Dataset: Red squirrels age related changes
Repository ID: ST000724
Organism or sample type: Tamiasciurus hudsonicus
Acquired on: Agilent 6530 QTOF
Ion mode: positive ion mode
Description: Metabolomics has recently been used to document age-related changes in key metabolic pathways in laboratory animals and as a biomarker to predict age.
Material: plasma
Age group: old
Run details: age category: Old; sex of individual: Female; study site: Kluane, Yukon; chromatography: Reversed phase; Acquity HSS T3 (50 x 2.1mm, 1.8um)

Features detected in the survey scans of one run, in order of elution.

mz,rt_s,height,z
369.157,758,7.4e3,-
313.164,759,4.6e3,-
281.140,760,4.1e3,-
169.122,760,3.6e3,-
184.992,764,3.9e3,-
225.113,767,1.0e4,1
295.200,767,4.7e3,1
299.182,768,5.2e3,-
199.131,768,1.5e4,-
331.150,769,3.2e3,2
175.112,771,7.2e3,-
283.154,772,4.7e3,-
281.140,773,3.4e3,-
302.197,774,4.3e3,-
253.142,774,3.7e3,-
329.194,776,9.3e3,-
283.156,776,5.0e3,-
139.065,777,4.5e3,-
98.038,777,3.8e3,-
176.096,777,6.3e3,2
119.054,777,3.4e3,-
221.116,778,3.2e3,1
139.111,779,6.1e3,-
313.168,779,3.2e3,-
209.117,783,3.6e3,-
283.153,783,4.4e3,-
311.148,785,5.5e3,-
184.993,785,4.0e3,-
292.191,790,1.8e4,-
207.136,790,3.9e3,1
293.191,790,3.5e3,-
255.130,791,3.3e3,-
225.111,791,1.5e4,-
314.233,791,1.4e4,-
185.116,791,6.1e3,1
409.186,791,3.4e3,-
199.133,791,3.4e3,-
251.128,793,4.1e3,-
283.197,793,3.9e3,-
412.193,794,4.0e3,-
